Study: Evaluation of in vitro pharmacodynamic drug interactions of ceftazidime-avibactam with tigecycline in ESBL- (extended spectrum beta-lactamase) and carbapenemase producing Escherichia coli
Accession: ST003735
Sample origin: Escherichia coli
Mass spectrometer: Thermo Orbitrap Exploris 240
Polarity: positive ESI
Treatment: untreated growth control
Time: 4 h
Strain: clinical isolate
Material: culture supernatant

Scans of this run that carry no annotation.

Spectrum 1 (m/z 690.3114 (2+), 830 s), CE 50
m/z (Th)	RelativeIntensity
143.0814	0.19
187.1079	0.22
228.4177	1.00

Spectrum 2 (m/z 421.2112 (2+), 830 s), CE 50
m/z (Th)	RelativeIntensity
113.4351	0.18
160.4540	0.22
228.4189	1.00
257.6249	0.20
258.9250	0.25
537.0599	0.24
637.2476	0.21

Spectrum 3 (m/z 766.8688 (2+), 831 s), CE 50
m/z (Th)	RelativeIntensity
228.4254	1.00
338.6465	0.18
1090.5162	0.33
1277.9708	0.21

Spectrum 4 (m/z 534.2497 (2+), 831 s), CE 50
m/z (Th)	RelativeIntensity
228.4009	0.86
228.4330	1.00
240.3585	0.19
394.8569	0.21
481.2603	0.21

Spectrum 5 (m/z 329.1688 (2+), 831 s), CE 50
m/z (Th)	RelativeIntensity
70.0649	0.30
84.0443	0.78
84.0807	0.22
94.4617	0.12
101.2226	0.13
102.0544	0.13
125.7790	0.11
129.1022	0.26
228.4174	1.00
271.0693	0.12
291.1128	0.15
415.5270	0.16

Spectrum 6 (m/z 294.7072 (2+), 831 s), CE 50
m/z (Th)	RelativeIntensity
72.0806	1.00
77.0734	0.07
84.0447	0.08
84.0806	0.96
86.0963	0.71
123.0867	0.07
129.1019	0.62
130.0868	0.12
146.0111	0.07
212.1364	0.06
220.0068	0.06
228.4138	0.23

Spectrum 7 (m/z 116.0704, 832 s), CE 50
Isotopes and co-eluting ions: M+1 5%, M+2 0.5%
m/z (Th)	RelativeIntensity
70.0650	1.00
116.0704	0.20

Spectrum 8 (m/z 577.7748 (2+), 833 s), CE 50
m/z (Th)	RelativeIntensity
142.0514	0.11
228.4177	1.00
228.4435	0.11
378.1267	0.10
438.4377	0.12
698.3413	0.13

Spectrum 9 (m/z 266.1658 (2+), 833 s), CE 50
m/z (Th)	RelativeIntensity
62.6561	0.07
63.6287	0.07
70.0650	0.11
82.0526	0.08
84.0806	0.55
93.1942	0.07
110.0709	0.47
116.3269	0.08
120.0813	0.07
124.0302	0.07
128.1422	0.07
129.1016	0.08
172.9251	0.07
228.4234	1.00
249.1347	0.18

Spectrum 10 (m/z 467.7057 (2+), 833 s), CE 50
m/z (Th)	RelativeIntensity
124.0395	0.88
228.4061	1.00
239.0495	0.18
544.8229	0.20
730.3471	0.43

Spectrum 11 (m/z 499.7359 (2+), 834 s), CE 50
m/z (Th)	RelativeIntensity
126.3700	0.14
126.7687	0.15
127.0860	0.17
201.8798	0.14
228.3988	0.63
228.4318	1.00

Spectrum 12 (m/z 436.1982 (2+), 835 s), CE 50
m/z (Th)	RelativeIntensity
120.6095	0.20
144.9123	0.19
170.5850	0.17
187.1071	0.33
194.2302	0.17
228.4168	1.00
228.4735	0.18
404.5770	0.20
515.2252	0.19
685.2990	0.23

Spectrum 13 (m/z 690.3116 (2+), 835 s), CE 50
m/z (Th)	RelativeIntensity
143.0824	0.41
155.0819	0.17
171.0773	0.30
187.1072	1.00
208.8336	0.14
228.4170	0.84
357.1752	0.23
443.5920	0.14
454.2282	0.48
628.2639	0.29
756.3388	0.22
758.0243	0.18
798.3345	0.23
811.8912	0.16
913.3732	0.17
926.3925	0.30

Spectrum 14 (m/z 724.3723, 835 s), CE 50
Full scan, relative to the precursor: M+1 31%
m/z (Th)	RelativeIntensity
112.0871	0.68
127.0874	0.30
169.1087	0.40
268.1253	0.23
350.3732	0.26
511.2509	0.46
707.3414	0.38
724.3723	1.00

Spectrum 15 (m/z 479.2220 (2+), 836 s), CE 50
m/z (Th)	RelativeIntensity
110.3422	0.54
113.9957	0.42
130.2581	0.51
151.6176	0.47
155.9887	0.45
214.6459	0.42
228.4097	1.00
228.4346	0.51
714.3082	0.53

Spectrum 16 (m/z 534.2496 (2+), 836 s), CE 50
m/z (Th)	RelativeIntensity
228.3955	0.23
228.4269	1.00
467.0458	0.10
481.2608	0.10

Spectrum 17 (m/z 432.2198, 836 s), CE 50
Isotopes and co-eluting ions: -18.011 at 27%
m/z (Th)	RelativeIntensity
70.0651	0.74
86.0601	1.00
321.1022	0.50
424.9633	0.45

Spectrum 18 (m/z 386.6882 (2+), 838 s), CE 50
m/z (Th)	RelativeIntensity
86.0600	0.54
152.2704	0.21
228.4165	1.00
435.2015	0.20
505.2092	0.19
609.7256	0.18

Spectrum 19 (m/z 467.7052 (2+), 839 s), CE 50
m/z (Th)	RelativeIntensity
100.4678	0.59
103.9739	0.54
109.9055	0.46
124.0393	0.92
128.0221	0.45
193.4113	0.53
228.4021	0.94
228.4294	1.00
300.8661	0.46

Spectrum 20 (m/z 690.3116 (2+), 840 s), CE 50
m/z (Th)	RelativeIntensity
143.0817	0.37
171.0765	0.40
187.1078	1.00
191.4694	0.17
205.5413	0.18
228.4272	0.42
357.1812	0.23
448.2020	0.18
454.2285	0.35
533.2347	0.25
798.3417	0.41
1251.5652	0.23

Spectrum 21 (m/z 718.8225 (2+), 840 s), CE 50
m/z (Th)	RelativeIntensity
167.9025	0.31
228.3992	0.58
228.4302	1.00
422.9059	0.31
510.0285	0.27

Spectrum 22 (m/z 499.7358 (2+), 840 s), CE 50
m/z (Th)	RelativeIntensity
121.0682	0.15
228.4254	1.00
345.6826	0.15
423.6525	0.17
616.6526	0.15
759.1414	0.16

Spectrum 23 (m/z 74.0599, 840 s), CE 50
m/z (Th)	RelativeIntensity
59.0677	1.00

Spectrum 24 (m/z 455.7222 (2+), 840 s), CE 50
m/z (Th)	RelativeIntensity
113.5656	0.19
228.2605	0.20
228.4162	1.00
293.9416	0.20
785.1151	0.19

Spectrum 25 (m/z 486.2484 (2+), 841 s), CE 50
m/z (Th)	RelativeIntensity
114.1122	0.06
129.1023	0.12
170.1127	0.07
228.4173	1.00
339.7715	0.06
972.9612	0.08

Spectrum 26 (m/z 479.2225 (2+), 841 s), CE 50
m/z (Th)	RelativeIntensity
224.1225	0.06
228.4071	1.00
228.4393	0.26
300.8968	0.06
328.3123	0.07
616.4725	0.07

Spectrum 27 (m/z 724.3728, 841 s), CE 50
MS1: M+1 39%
m/z (Th)	RelativeIntensity
112.0869	0.46
169.1085	0.26
244.1281	0.26
354.7926	0.17
511.2518	0.40
707.3498	0.28
724.3757	1.00

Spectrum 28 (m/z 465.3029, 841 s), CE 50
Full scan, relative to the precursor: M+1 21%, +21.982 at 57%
m/z (Th)	RelativeIntensity
70.0652	0.87
84.0810	0.65
86.0599	1.00
110.1011	0.55
195.0326	0.59

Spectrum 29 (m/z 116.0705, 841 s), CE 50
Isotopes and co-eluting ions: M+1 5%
m/z (Th)	RelativeIntensity
70.0650	1.00
116.0704	0.21

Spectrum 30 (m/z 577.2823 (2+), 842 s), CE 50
m/z (Th)	RelativeIntensity
129.1025	0.74
130.0864	0.44
147.1129	0.46
173.1282	0.34
173.1597	0.18
218.4175	0.18
228.4062	1.00
262.1397	0.38
324.2880	0.18
351.5034	0.17
377.1660	0.64
577.2740	0.20

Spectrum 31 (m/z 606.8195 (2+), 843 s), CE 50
m/z (Th)	RelativeIntensity
153.7917	0.12
163.1383	0.11
173.9223	0.11
179.0503	0.12
228.3973	0.47
228.4297	1.00
406.1917	0.12

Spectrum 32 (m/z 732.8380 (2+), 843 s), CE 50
m/z (Th)	RelativeIntensity
157.4531	0.16
161.5536	0.14
165.1041	0.14
175.9308	0.15
192.1695	0.12
228.3239	0.18
228.3763	0.26
228.4243	1.00
228.4876	0.17
575.4725	0.14
695.7689	0.15
803.9166	0.17
812.7374	0.16
1061.7588	0.17
1087.5352	0.18

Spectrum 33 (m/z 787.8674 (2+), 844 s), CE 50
m/z (Th)	RelativeIntensity
154.0940	0.23
161.2080	0.24
172.3856	0.24
228.4056	1.00
228.4362	0.55
525.1169	0.22
787.8670	0.55
792.3243	0.27
1242.3196	0.25

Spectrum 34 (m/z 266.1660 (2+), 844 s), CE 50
m/z (Th)	RelativeIntensity
59.2495	0.15
61.5500	0.18
70.0652	0.48
84.0805	1.00
87.5946	0.13
110.0712	0.89
129.1021	0.21
141.8252	0.15
228.4014	0.26
228.4328	0.30
246.1656	0.14
249.1346	0.20
306.5698	0.14
479.8532	0.18

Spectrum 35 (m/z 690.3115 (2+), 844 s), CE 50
m/z (Th)	RelativeIntensity
169.1102	0.26
187.1076	0.94
195.0991	0.28
228.4009	0.86
228.4335	1.00
357.1764	0.34
375.5811	0.25
589.5753	0.28

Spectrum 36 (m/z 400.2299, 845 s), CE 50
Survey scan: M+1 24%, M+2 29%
m/z (Th)	RelativeIntensity
56.9190	0.35
70.0651	0.93
84.0810	0.55
139.0869	1.00
209.0933	0.45
348.3672	0.33

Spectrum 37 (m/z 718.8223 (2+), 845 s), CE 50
m/z (Th)	RelativeIntensity
171.0778	0.11
180.1904	0.13
187.1073	0.21
196.7390	0.11
228.3964	0.38
228.4289	1.00
248.7300	0.11
310.7976	0.11
349.9862	0.13
424.5653	0.12

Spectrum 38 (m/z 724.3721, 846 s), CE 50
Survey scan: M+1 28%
m/z (Th)	RelativeIntensity
84.8815	0.19
112.0869	0.40
117.1142	0.14
155.0814	0.20
169.1087	0.31
244.1309	0.21
250.8924	0.17
336.0975	0.15
453.9795	0.17
511.2555	0.19
596.3170	0.18
707.3488	0.42
724.3652	1.00

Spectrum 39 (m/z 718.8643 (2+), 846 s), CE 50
m/z (Th)	RelativeIntensity
164.0150	0.10
171.0771	0.10
187.1072	0.14
228.4066	1.00
228.4386	0.33
244.1279	0.10
683.3423	0.11
718.8641	0.29
845.0959	0.11
1030.7180	0.09
1194.7950	0.09

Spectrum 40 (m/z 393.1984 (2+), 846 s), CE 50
m/z (Th)	RelativeIntensity
84.0806	0.50
86.0600	0.25
87.3170	0.08
96.3336	0.07
102.1704	0.09
129.1022	0.15
130.0863	0.17
152.4706	0.08
159.1303	0.08
195.0769	0.08
228.4098	1.00
228.4403	0.10
294.1210	0.09
411.9521	0.09
420.6183	0.08
568.2504	0.08

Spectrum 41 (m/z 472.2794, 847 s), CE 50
m/z (Th)	RelativeIntensity
60.8890	0.47
70.0651	1.00
84.0805	0.59
84.8786	0.42
335.6909	0.45
346.2605	0.52
351.1462	0.48
416.2594	0.49

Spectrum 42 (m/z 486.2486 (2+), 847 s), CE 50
m/z (Th)	RelativeIntensity
101.7684	0.20
129.1024	0.47
194.0805	0.20
197.3147	0.22
226.4057	0.22
228.3983	0.43
228.4294	1.00
331.2083	0.39
728.3959	0.30

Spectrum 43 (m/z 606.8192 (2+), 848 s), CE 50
m/z (Th)	RelativeIntensity
171.0774	0.30
176.0823	0.25
177.5461	0.22
195.7001	0.21
228.3999	0.70
228.4313	1.00
268.0508	0.22
447.5184	0.24
473.0247	0.25
529.4875	0.33
549.5367	0.24
553.3118	0.25
797.4344	0.25
834.8735	0.23

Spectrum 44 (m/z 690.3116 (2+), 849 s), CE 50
m/z (Th)	RelativeIntensity
177.8883	0.14
187.1078	0.20
228.4175	1.00
343.7262	0.14
665.7891	0.15
928.1229	0.18
1159.2107	0.13

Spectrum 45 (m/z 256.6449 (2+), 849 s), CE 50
m/z (Th)	RelativeIntensity
67.0542	0.06
70.0651	0.15
73.5617	0.06
79.1613	0.05
83.0606	0.07
84.0806	1.00
86.0964	0.10
93.0446	0.09
98.0600	0.08
98.0966	0.23
110.0712	0.86
112.0752	0.06
129.1024	0.17
130.0863	0.13
139.0871	0.10
178.1338	0.11
211.1452	0.06
223.1469	0.15
228.4058	0.26
228.4367	0.10

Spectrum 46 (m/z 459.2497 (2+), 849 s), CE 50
m/z (Th)	RelativeIntensity
110.1232	0.18
129.1024	0.60
225.8350	0.17
228.4084	1.00
228.4387	0.36
261.1302	0.17
264.3708	0.16
368.1268	0.17
498.9818	0.17

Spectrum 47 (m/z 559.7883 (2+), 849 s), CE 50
m/z (Th)	RelativeIntensity
120.0815	0.21
143.2066	0.17
152.2120	0.18
170.9498	0.20
213.2067	0.22
228.3527	0.16
228.4190	1.00
228.4863	0.26
258.1922	0.17
471.3679	0.19
559.7858	0.36
713.9341	0.20
736.6710	0.20

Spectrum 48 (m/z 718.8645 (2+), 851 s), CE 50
m/z (Th)	RelativeIntensity
167.2892	0.08
168.2560	0.07
171.0765	0.31
187.1080	0.31
210.7136	0.07
228.4172	0.51
357.1787	0.11
625.2963	0.16
635.3071	0.10
718.8654	1.00
806.7795	0.08
1006.4899	0.08
1063.5287	0.09
1237.8959	0.08
1323.7454	0.09

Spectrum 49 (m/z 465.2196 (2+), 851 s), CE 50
m/z (Th)	RelativeIntensity
106.2168	0.13
127.0864	0.10
143.0817	0.20
166.3299	0.12
171.0763	0.16
228.4049	1.00
228.4371	0.49
509.8313	0.11

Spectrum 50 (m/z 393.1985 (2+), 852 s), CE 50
m/z (Th)	RelativeIntensity
84.0809	0.16
84.1204	0.08
86.0597	0.12
132.7383	0.07
137.6058	0.07
228.4174	1.00
532.6226	0.07
731.6019	0.09

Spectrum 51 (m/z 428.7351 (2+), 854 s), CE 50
m/z (Th)	RelativeIntensity
101.0714	0.23
129.1021	0.37
228.4062	1.00
228.4369	0.32
331.2083	0.19
529.8925	0.19
631.3536	0.25

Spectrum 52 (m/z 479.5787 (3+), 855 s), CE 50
m/z (Th)	RelativeIntensity
228.4000	0.79
228.4324	1.00
284.0768	0.26
422.7911	0.23

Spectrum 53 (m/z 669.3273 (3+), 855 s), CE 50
m/z (Th)	RelativeIntensity
185.7966	0.19
228.4110	1.00
228.4568	0.23
239.9345	0.21
241.5969	0.19
647.6581	0.51
647.9942	0.73
869.8950	0.19
898.4751	0.20
1754.6888	0.22

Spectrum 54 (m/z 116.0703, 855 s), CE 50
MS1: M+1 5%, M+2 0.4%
m/z (Th)	RelativeIntensity
70.0650	1.00
116.0704	0.21

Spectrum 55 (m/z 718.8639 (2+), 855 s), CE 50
m/z (Th)	RelativeIntensity
166.0644	0.05
171.0769	0.17
187.1078	0.22
209.0917	0.06
228.4126	0.32
244.1302	0.08
329.7313	0.05
357.1773	0.11
489.3558	0.05
541.8350	0.06
625.2966	0.24
683.3444	0.12
718.8635	1.00
754.2579	0.06
811.4117	0.06
943.5531	0.06
957.4216	0.05
1035.5385	0.08
1063.5182	0.09
1249.5859	0.07

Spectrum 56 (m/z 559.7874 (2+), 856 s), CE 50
m/z (Th)	RelativeIntensity
228.4070	1.00
598.1293	0.25
946.8596	0.33
1067.7478	0.26

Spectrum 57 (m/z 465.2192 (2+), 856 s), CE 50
m/z (Th)	RelativeIntensity
114.2487	0.08
143.0808	0.11
156.3049	0.08
171.0763	0.12
228.4055	1.00
228.4376	0.41
237.0475	0.08
242.1156	0.11
398.6396	0.11
664.9686	0.09
905.1426	0.10

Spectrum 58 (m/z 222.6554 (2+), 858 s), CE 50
m/z (Th)	RelativeIntensity
50.6624	0.08
59.1745	0.08
60.0557	0.24
70.0650	1.00
71.0494	0.08
86.0964	0.13
101.2492	0.08
130.8122	0.10
175.1185	0.18
214.1431	0.09
221.0911	0.08
228.4178	0.66
256.6465	0.08
291.4781	0.08

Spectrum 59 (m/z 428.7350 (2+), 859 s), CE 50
m/z (Th)	RelativeIntensity
111.5231	0.10
129.1029	0.24
143.1157	0.10
189.4925	0.11
228.3954	0.18
228.4263	1.00
331.2092	0.17
538.2745	0.11
631.3547	0.15
697.4896	0.11

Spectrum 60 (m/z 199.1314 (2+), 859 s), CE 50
m/z (Th)	RelativeIntensity
53.8958	0.06
67.0542	0.06
69.3116	0.06
70.0288	0.25
72.0802	0.06
84.0445	0.20
84.0806	1.00
86.0962	0.20
110.0709	0.45
113.8022	0.06
116.0342	0.36
156.0768	0.41
182.7764	0.05
228.4251	0.40
296.3247	0.07

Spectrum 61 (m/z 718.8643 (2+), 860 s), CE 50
m/z (Th)	RelativeIntensity
163.0662	0.08
171.0767	0.24
187.1078	0.26
228.4172	0.89
231.8499	0.10
233.1017	0.10
339.1724	0.10
357.1801	0.11
396.8813	0.09
625.2949	0.26
718.8680	1.00
1035.5331	0.11
1063.5333	0.10
1249.6010	0.13

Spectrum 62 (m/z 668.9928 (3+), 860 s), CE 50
m/z (Th)	RelativeIntensity
155.5013	0.17
171.0764	0.20
187.1080	0.23
212.8367	0.16
228.4170	1.00
254.3115	0.14
307.2215	0.16
398.8708	0.16
647.6617	0.81
647.9948	0.77
648.3262	0.18
663.5025	0.19

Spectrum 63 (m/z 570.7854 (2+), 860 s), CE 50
m/z (Th)	RelativeIntensity
129.1026	0.56
149.8646	0.17
155.0806	0.19
228.4099	1.00
1059.7161	0.17
